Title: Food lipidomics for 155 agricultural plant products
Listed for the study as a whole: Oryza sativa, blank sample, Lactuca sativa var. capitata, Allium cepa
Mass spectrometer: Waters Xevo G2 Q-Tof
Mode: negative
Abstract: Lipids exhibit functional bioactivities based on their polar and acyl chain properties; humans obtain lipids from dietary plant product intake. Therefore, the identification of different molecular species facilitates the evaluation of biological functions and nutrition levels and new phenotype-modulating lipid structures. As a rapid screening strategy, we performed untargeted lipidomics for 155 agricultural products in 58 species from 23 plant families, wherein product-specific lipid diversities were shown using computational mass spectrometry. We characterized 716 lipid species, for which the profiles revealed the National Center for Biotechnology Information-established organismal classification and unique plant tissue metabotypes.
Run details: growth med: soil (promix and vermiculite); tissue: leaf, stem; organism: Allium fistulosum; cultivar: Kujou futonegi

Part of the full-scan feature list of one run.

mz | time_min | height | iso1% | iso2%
962.3315 | 3.19 | 7.5e2 | - | -
965.3538 | 3.19 | 3.2e2 | - | -
905.4682 | 3.22 | 7.2e2 | - | -
322.7197 | 3.22 | 2.6e2 | - | -
137.0075 | 3.22 | 2.0e2 | - | -
877.2846 | 3.23 | 2.5e2 | - | -
162.8363 | 3.24 | 6.0e2 | - | -
506.3580 | 3.25 | 3.5e2 | - | -
957.4292 | 3.25 | 3.2e2 | - | -
819.5448 | 3.25 | 2.6e2 | - | -
115.9225 | 3.25 | 2.2e2 | - | -
225.7999 | 3.25 | 2.0e2 | - | -
160.8387 | 3.25 | 1.9e2 | - | -
597.3951 | 3.26 | 7.7e2 | - | -
598.3928 | 3.26 | 5.3e2 | - | -
811.4031 | 3.26 | 3.2e2 | - | -
106.0420 | 3.26 | 3.1e2 | - | -
633.4235 | 3.26 | 1.9e2 | - | -
812.3944 | 3.26 | 1.9e2 | - | -
219.8487 | 3.27 | 7.1e2 | - | -
324.7168 | 3.27 | 3.0e2 | - | -
759.4732 | 3.28 | 2.5e2 | - | -
177.9044 | 3.28 | 2.3e2 | - | -
599.3835 | 3.29 | 3.4e2 | - | -
261.8915 | 3.29 | 2.1e2 | - | -
834.4493 | 3.29 | 4.7e2 | - | -
786.5094 | 3.29 | 3.8e2 | - | -
485.2896 | 3.29 | 3.7e2 | - | -
671.4627 | 3.29 | 6.3e2 | - | -
320.7169 | 3.29 | 3.6e2 | - | -
621.4255 | 3.29 | 2.2e2 | - | -
863.4419 | 3.30 | 3.3e2 | - | -
255.8219 | 3.30 | 3.0e2 | - | -
379.3232 | 3.31 | 6.4e2 | - | -
844.5513 | 3.31 | 5.0e2 | - | -
804.4848 | 3.31 | 3.2e2 | - | -
255.8283 | 3.32 | 6.6e2 | - | -
221.8417 | 3.32 | 6.2e2 | - | -
634.4345 | 3.32 | 3.6e2 | - | -
159.9733 | 3.32 | 2.5e2 | - | -
318.7157 | 3.32 | 2.4e2 | - | -
760.4865 | 3.32 | 2.3e2 | - | -
101.9340 | 3.32 | 2.1e2 | - | -
669.4515 | 3.33 | 5.7e2 | - | -
101.9387 | 3.33 | 3.9e2 | - | -
142.8815 | 3.33 | 3.1e2 | - | -
1143.6184 | 3.34 | 3.4e2 | 73 | -
159.9773 | 3.34 | 2.5e2 | - | -
1013.5425 | 3.35 | 3.2e2 | - | -
968.5788 | 3.37 | 2.1e2 | - | -
907.4790 | 3.38 | 4.7e2 | - | -
144.8810 | 3.40 | 3.7e2 | - | -
738.2808 | 3.40 | 3.4e2 | - | -
741.4582 | 3.41 | 6.7e2 | - | -
727.4566 | 3.41 | 6.3e2 | - | -
736.2683 | 3.41 | 3.0e2 | - | -
693.4489 | 3.41 | 2.6e2 | - | -
717.4529 | 3.43 | 4.1e2 | - | -
955.5579 | 3.43 | 3.7e2 | - | -
180.8381 | 3.44 | 6.2e2 | - | -
829.4903 | 3.45 | 5.6e2 | - | -
848.5662 | 3.45 | 3.9e2 | - | -
646.4792 | 3.45 | 3.6e2 | - | -
322.7139 | 3.46 | 3.8e2 | - | -
320.7145 | 3.46 | 2.8e2 | - | -
672.4746 | 3.46 | 2.6e2 | - | -
1020.6045 | 3.49 | 7.4e2 | - | -
718.4822 | 3.49 | 6.8e2 | - | -
719.4725 | 3.49 | 2.3e2 | - | -
835.5162 | 3.49 | 2.3e2 | - | -
1511.9711 | 3.55 | 3.1e2 | - | -
137.0116 | 3.59 | 3.1e2 | - | -
670.4586 | 3.59 | 2.2e2 | - | -
695.4728 | 3.64 | 6.4e2 | - | -
766.5220 | 3.64 | 2.3e2 | - | -
740.5253 | 3.67 | 7.4e2 | - | -
1513.9723 | 3.67 | 7.2e2 | - | -
891.5298 | 3.67 | 4.0e2 | - | -
974.5731 | 3.70 | 4.6e2 | - | -
320.7185 | 3.70 | 4.1e2 | - | -
657.4485 | 3.70 | 2.9e2 | - | -
888.3560 | 3.70 | 2.2e2 | - | -
847.5308 | 3.75 | 7.1e2 | - | -
322.7143 | 3.75 | 3.2e2 | - | -
863.5357 | 3.78 | 2.8e2 | - | -
846.5212 | 3.81 | 5.3e2 | - | -
1029.5167 | 3.81 | 4.5e2 | - | -
807.5322 | 3.85 | 3.4e2 | - | -
979.5936 | 3.88 | 3.0e2 | - | -
889.5470 | 3.94 | 8.1e2 | - | -
841.5698 | 3.97 | 5.2e2 | - | -
818.5416 | 4.00 | 2.6e2 | - | -
981.5806 | 4.04 | 2.0e2 | - | -
743.4797 | 4.04 | 1.9e2 | - | -
776.5370 | 4.10 | 7.8e2 | - | -
688.4855 | 4.10 | 6.0e2 | - | -
843.5598 | 4.10 | 5.1e2 | - | -
878.5234 | 4.10 | 2.1e2 | - | -
820.5430 | 4.10 | 2.0e2 | - | -
790.5159 | 4.11 | 4.7e2 | - | -
795.5518 | 4.11 | 4.3e2 | - | -
912.5279 | 4.14 | 2.1e2 | - | -
817.5829 | 4.16 | 6.5e2 | - | -
917.5433 | 4.16 | 3.6e2 | - | -
1500.0983 | 4.24 | 4.3e2 | - | -
109.0365 | 4.24 | 3.7e2 | - | -
136.0516 | 4.24 | 2.4e2 | - | -
743.5436 | 4.28 | 7.8e2 | - | -
1498.0803 | 4.28 | 7.5e2 | - | -
688.4994 | 4.28 | 6.8e2 | - | -
1586.1537 | 4.28 | 4.7e2 | - | -
144.8807 | 4.28 | 3.3e2 | - | -
123.0570 | 4.30 | 2.1e2 | - | -
775.5590 | 4.32 | 6.5e2 | - | -
845.5649 | 4.32 | 4.2e2 | - | -
182.8369 | 4.32 | 2.3e2 | - | -
919.5511 | 4.32 | 2.3e2 | - | -
811.5581 | 4.35 | 7.4e2 | - | -
793.5434 | 4.35 | 5.2e2 | - | -
467.4460 | 4.35 | 5.1e2 | - | -
485.2793 | 4.35 | 2.5e2 | - | -
991.6378 | 4.39 | 5.6e2 | - | -
685.4742 | 4.39 | 2.4e2 | - | -
915.5309 | 4.39 | 2.4e2 | - | -
843.5965 | 4.41 | 3.3e2 | - | -
687.4960 | 4.41 | 2.3e2 | - | -
1319.8943 | 4.44 | 7.8e2 | - | -
984.5191 | 4.44 | 5.1e2 | - | -
972.5073 | 4.44 | 3.9e2 | - | -
1041.5445 | 4.44 | 3.7e2 | - | -
1095.3924 | 4.46 | 7.8e2 | - | -
995.5138 | 4.46 | 6.3e2 | 76 | -
1018.5355 | 4.48 | 6.3e2 | - | -
983.5024 | 4.48 | 4.5e2 | - | -
322.7169 | 4.48 | 3.4e2 | - | -
221.8435 | 4.48 | 2.7e2 | - | -
1006.5637 | 4.50 | 5.6e2 | - | -
219.8484 | 4.50 | 5.1e2 | - | -
320.7173 | 4.50 | 2.7e2 | - | -
514.4651 | 4.52 | 6.7e2 | - | -
142.8821 | 4.52 | 4.2e2 | - | -
973.5283 | 4.52 | 2.3e2 | - | -
761.5815 | 4.55 | 4.2e2 | - | -
839.5968 | 4.55 | 3.7e2 | - | -
878.5474 | 4.56 | 5.7e2 | - | -
844.5785 | 4.56 | 3.8e2 | - | -
818.5954 | 4.58 | 7.0e2 | - | -
819.5297 | 4.58 | 2.9e2 | - | -
101.9317 | 4.58 | 2.2e2 | - | -
851.5889 | 4.60 | 5.9e2 | - | -
1530.1287 | 4.60 | 5.3e2 | - | -
965.6323 | 4.60 | 4.8e2 | 86 | -
810.5213 | 4.60 | 2.4e2 | - | -
882.5668 | 4.61 | 6.1e2 | - | -
1015.6592 | 4.62 | 5.4e2 | - | -
944.5680 | 4.62 | 2.7e2 | - | -
842.4716 | 4.62 | 2.2e2 | - | -
848.5869 | 4.65 | 5.7e2 | - | -
1005.6311 | 4.65 | 3.6e2 | - | -
730.5515 | 4.65 | 3.4e2 | - | -
844.6268 | 4.65 | 3.1e2 | - | -
123.0560 | 4.65 | 2.4e2 | - | -
945.5788 | 4.66 | 5.6e2 | - | -
598.5197 | 4.66 | 4.2e2 | - | -
933.5104 | 4.66 | 3.2e2 | - | -
898.5836 | 4.67 | 6.1e2 | - | -
847.6020 | 4.67 | 4.0e2 | - | -
846.6155 | 4.67 | 2.8e2 | - | -
858.6111 | 4.68 | 3.1e2 | - | -
1067.4964 | 4.70 | 4.2e2 | - | -
969.5071 | 4.71 | 7.9e2 | - | -
968.5092 | 4.71 | 7.6e2 | - | -
989.5437 | 4.71 | 5.7e2 | - | -
971.5047 | 4.71 | 2.9e2 | - | -
1020.5128 | 4.71 | 2.8e2 | - | -
886.5483 | 4.73 | 7.9e2 | - | -
1550.2166 | 4.73 | 7.5e2 | 101 | -
671.4656 | 4.73 | 5.6e2 | - | -
966.5338 | 4.73 | 5.4e2 | 74 | -
691.4364 | 4.73 | 2.1e2 | - | -
975.5130 | 4.73 | 2.0e2 | - | -
320.7181 | 4.75 | 4.8e2 | - | -
1560.1808 | 4.75 | 3.0e2 | 139 | -
872.5644 | 4.76 | 7.7e2 | - | -
197.8058 | 4.76 | 2.9e2 | - | -
195.8129 | 4.78 | 4.8e2 | - | -
842.5817 | 4.78 | 3.1e2 | - | -
715.5283 | 4.78 | 2.6e2 | - | -
981.5500 | 4.78 | 2.5e2 | - | -
495.4811 | 4.79 | 5.8e2 | - | -
857.5973 | 4.79 | 3.9e2 | - | -
197.8097 | 4.80 | 8.1e2 | - | -
879.5570 | 4.80 | 5.6e2 | - | -
918.6302 | 4.80 | 5.3e2 | - | -
955.5415 | 4.80 | 4.2e2 | - | -
450.3534 | 4.80 | 3.4e2 | - | -
697.4706 | 4.80 | 3.0e2 | - | -
941.5593 | 4.80 | 2.8e2 | - | -
709.4758 | 4.80 | 2.6e2 | - | -
137.0094 | 4.80 | 2.6e2 | - | -
635.5046 | 4.80 | 2.4e2 | - | -
899.6664 | 4.81 | 4.2e2 | - | -
1590.2557 | 4.81 | 2.4e2 | - | -
803.5628 | 4.81 | 6.9e2 | - | -
822.5519 | 4.81 | 5.0e2 | - | -
998.5204 | 4.81 | 4.4e2 | - | -
651.4841 | 4.81 | 4.2e2 | - | -
929.6406 | 4.81 | 3.1e2 | - | -
994.4998 | 4.81 | 2.9e2 | - | -
144.9203 | 4.81 | 2.4e2 | - | -
792.5272 | 4.81 | 1.9e2 | - | -
857.6197 | 4.82 | 6.6e2 | - | -
816.6472 | 4.82 | 5.1e2 | - | -
144.8801 | 4.82 | 3.8e2 | - | -
880.5359 | 4.82 | 3.3e2 | - | -
942.5690 | 4.82 | 2.3e2 | - | -
695.4564 | 4.82 | 7.6e2 | - | -
904.6611 | 4.82 | 4.2e2 | - | -
696.4796 | 4.82 | 2.6e2 | - | -
945.5723 | 4.82 | 2.2e2 | - | -
106.0383 | 4.82 | 2.1e2 | - | -
199.8075 | 4.82 | 2.1e2 | - | -
826.5638 | 4.82 | 7.2e2 | - | -
898.6776 | 4.82 | 4.3e2 | - | -
693.4574 | 4.82 | 3.4e2 | - | -
691.4436 | 4.82 | 2.9e2 | - | -
840.5884 | 4.82 | 2.8e2 | - | -
902.6503 | 4.82 | 2.0e2 | - | -
1018.6929 | 4.83 | 3.8e2 | - | -
917.5518 | 4.83 | 3.3e2 | - | -
748.6023 | 4.83 | 2.9e2 | - | -
967.5316 | 4.83 | 2.5e2 | - | -
197.8063 | 4.83 | 5.7e2 | - | -
747.6130 | 4.83 | 5.4e2 | - | -
672.4631 | 4.83 | 5.1e2 | - | -
824.5630 | 4.83 | 3.7e2 | - | -
661.4983 | 4.83 | 3.1e2 | - | -
697.4787 | 4.84 | 3.9e2 | - | -
816.5813 | 4.84 | 3.8e2 | - | -
756.5534 | 4.84 | 3.7e2 | - | -
744.5488 | 4.84 | 3.3e2 | - | -
1017.6750 | 4.85 | 5.3e2 | - | -
123.0548 | 4.85 | 3.7e2 | - | -
142.8851 | 4.85 | 2.9e2 | - | -
318.7214 | 4.85 | 2.8e2 | - | -
144.8809 | 4.85 | 3.8e2 | - | -
322.7141 | 4.85 | 3.4e2 | - | -
741.5490 | 4.85 | 3.2e2 | - | -
159.9727 | 4.85 | 2.5e2 | - | -
877.5433 | 4.86 | 7.3e2 | - | -
1563.2205 | 4.86 | 2.8e2 | - | -
875.5777 | 4.87 | 7.1e2 | - | -
1537.2380 | 4.87 | 5.4e2 | 63 | -
872.5768 | 4.87 | 4.3e2 | - | -
921.4825 | 4.87 | 2.1e2 | - | -
858.5456 | 4.89 | 7.1e2 | - | -
878.5507 | 4.89 | 6.1e2 | - | -
885.5629 | 4.89 | 3.9e2 | - | -
884.5429 | 4.89 | 3.7e2 | - | -
142.8811 | 4.89 | 2.9e2 | - | -
919.4698 | 4.89 | 2.0e2 | - | -
970.5221 | 4.90 | 3.7e2 | - | -
942.5699 | 4.90 | 2.3e2 | - | -
834.5773 | 4.90 | 2.3e2 | - | -
950.5088 | 4.90 | 2.0e2 | - | -
1166.7772 | 4.91 | 6.5e2 | 98 | -
828.5639 | 4.91 | 5.8e2 | - | -
451.3496 | 4.91 | 4.7e2 | - | -
487.4128 | 4.91 | 4.7e2 | - | -
918.4856 | 4.91 | 3.1e2 | - | -
1003.5241 | 4.91 | 2.3e2 | - | -
1202.7727 | 4.92 | 5.2e2 | - | -
775.6103 | 4.92 | 2.8e2 | - | -
1203.7455 | 4.92 | 2.7e2 | - | -
381.3735 | 4.93 | 7.4e2 | - | -
195.8066 | 4.93 | 3.5e2 | - | -
691.4314 | 4.93 | 3.5e2 | - | -
840.5760 | 4.93 | 2.9e2 | - | -
912.6657 | 4.93 | 5.0e2 | - | -
499.3836 | 4.93 | 4.2e2 | - | -
101.9329 | 4.93 | 2.7e2 | - | -
858.5363 | 4.94 | 3.4e2 | - | -
821.5578 | 4.94 | 2.0e2 | - | -
669.4587 | 4.95 | 6.2e2 | - | -
859.6323 | 4.95 | 3.6e2 | - | -
439.4108 | 4.95 | 2.9e2 | - | -
878.5287 | 4.95 | 2.2e2 | - | -
109.0417 | 4.96 | 6.4e2 | - | -
797.6299 | 4.96 | 3.3e2 | - | -
485.2805 | 4.96 | 3.2e2 | - | -
1052.5184 | 4.96 | 2.8e2 | - | -
137.0096 | 4.96 | 2.5e2 | - | -
897.5652 | 4.96 | 2.2e2 | - | -
546.4311 | 4.96 | 7.5e2 | - | -
1000.5179 | 4.96 | 3.3e2 | - | -
981.5353 | 4.96 | 2.8e2 | - | -
875.5923 | 4.96 | 2.8e2 | - | -
797.6152 | 4.97 | 3.7e2 | - | -
562.4236 | 4.97 | 3.6e2 | - | -
847.5762 | 4.97 | 3.2e2 | - | -
546.4206 | 4.97 | 8.0e2 | - | -
778.6332 | 4.97 | 5.3e2 | - | -
1012.5540 | 4.97 | 4.6e2 | - | -
767.5601 | 4.97 | 4.0e2 | - | -
590.5078 | 4.97 | 3.1e2 | - | -
221.8411 | 4.97 | 2.6e2 | - | -
908.5557 | 4.97 | 2.5e2 | - | -
833.6065 | 4.97 | 7.6e2 | - | -
672.4748 | 4.97 | 3.5e2 | - | -
651.4947 | 4.97 | 2.7e2 | - | -
134.0326 | 4.97 | 2.7e2 | - | -
999.5204 | 4.98 | 7.6e2 | - | -
693.4509 | 4.98 | 2.7e2 | - | -
987.4945 | 4.98 | 2.3e2 | - | -
187.9445 | 4.98 | 1.9e2 | - | -
774.6021 | 4.98 | 3.8e2 | - | -
894.6084 | 4.98 | 2.9e2 | - | -
805.5861 | 4.98 | 2.5e2 | - | -
219.8439 | 4.99 | 4.3e2 | - | -
853.6057 | 4.99 | 4.1e2 | - | -
1013.5510 | 4.99 | 2.5e2 | - | -
615.5282 | 5.00 | 7.3e2 | - | -
857.5900 | 5.00 | 5.0e2 | - | -
578.4739 | 5.00 | 3.5e2 | - | -
841.5881 | 5.00 | 3.2e2 | - | -
829.6637 | 5.00 | 4.2e2 | - | -
989.6494 | 5.01 | 3.7e2 | - | -
834.6252 | 5.01 | 3.0e2 | - | -
768.5741 | 5.01 | 2.9e2 | - | -
988.4991 | 5.01 | 2.1e2 | - | -
891.6527 | 5.01 | 7.2e2 | - | -
956.5186 | 5.01 | 4.6e2 | - | -
981.5245 | 5.01 | 4.3e2 | - | -
1011.5297 | 5.01 | 3.6e2 | - | -
846.5741 | 5.01 | 3.0e2 | - | -
1000.5352 | 5.01 | 2.6e2 | - | -
926.6339 | 5.02 | 5.6e2 | - | -
322.7157 | 5.02 | 3.8e2 | - | -
144.8870 | 5.02 | 3.2e2 | - | -
824.5528 | 5.02 | 2.7e2 | - | -
988.6377 | 5.03 | 2.7e2 | - | -
159.9795 | 5.03 | 2.4e2 | - | -
1005.4731 | 5.03 | 2.3e2 | - | -
876.6596 | 5.03 | 2.2e2 | - | -
828.5796 | 5.04 | 6.3e2 | - | -
772.5753 | 5.04 | 6.3e2 | - | -
856.5928 | 5.04 | 3.2e2 | - | -
865.6312 | 5.05 | 5.9e2 | - | -
857.6202 | 5.05 | 3.6e2 | - | -
1021.5003 | 5.05 | 3.0e2 | 90 | -
134.0351 | 5.05 | 2.4e2 | - | -
869.5568 | 5.05 | 2.0e2 | - | -
637.5138 | 5.05 | 4.3e2 | - | -
670.4572 | 5.05 | 3.9e2 | - | -
1522.2572 | 5.05 | 3.5e2 | 80 | -
693.4461 | 5.05 | 2.3e2 | - | -
503.4118 | 5.06 | 7.1e2 | - | -
959.5024 | 5.06 | 4.6e2 | 76 | 49
926.6184 | 5.06 | 4.3e2 | - | -
826.5527 | 5.06 | 3.9e2 | 70 | -
996.5285 | 5.06 | 3.8e2 | - | -
1523.2829 | 5.06 | 3.0e2 | - | -
956.5448 | 5.06 | 2.5e2 | - | -
959.4853 | 5.07 | 3.5e2 | - | -
803.5755 | 5.07 | 3.5e2 | - | -
854.5072 | 5.07 | 3.5e2 | - | -
1007.5234 | 5.07 | 2.3e2 | - | -
817.5829 | 5.07 | 2.1e2 | - | -
221.8450 | 5.08 | 7.0e2 | - | -
856.6211 | 5.08 | 6.3e2 | - | -
773.6164 | 5.08 | 6.2e2 | - | -
696.4608 | 5.08 | 4.3e2 | - | -
764.6111 | 5.08 | 2.7e2 | - | -
862.5764 | 5.08 | 2.2e2 | - | -
187.9446 | 5.08 | 2.1e2 | - | -
695.4664 | 5.09 | 6.6e2 | - | -
999.5241 | 5.09 | 5.3e2 | - | -
1011.5532 | 5.09 | 4.2e2 | - | -
765.6138 | 5.09 | 4.1e2 | - | -
529.4249 | 5.09 | 3.8e2 | - | -
144.8832 | 5.09 | 3.5e2 | - | -
1050.7271 | 5.09 | 3.3e2 | - | -
986.5021 | 5.09 | 4.0e2 | - | -
983.5128 | 5.09 | 2.3e2 | - | -
943.4845 | 5.09 | 2.2e2 | - | -
1021.4859 | 5.10 | 3.9e2 | - | -
530.4300 | 5.10 | 2.4e2 | - | -
1023.4944 | 5.10 | 2.3e2 | - | -
772.6178 | 5.10 | 6.2e2 | - | -
804.5820 | 5.10 | 4.4e2 | - | -
1083.5057 | 5.10 | 3.3e2 | 104 | -
796.5778 | 5.10 | 3.0e2 | - | -
1038.5312 | 5.10 | 2.9e2 | 62 | -
1012.5515 | 5.10 | 2.6e2 | - | -
693.4579 | 5.11 | 3.3e2 | - | -
890.5729 | 5.11 | 2.2e2 | - | -
843.6059 | 5.12 | 5.9e2 | - | -
696.4773 | 5.12 | 3.7e2 | - | -
142.8845 | 5.12 | 3.3e2 | - | -
793.6572 | 5.12 | 2.4e2 | - | -
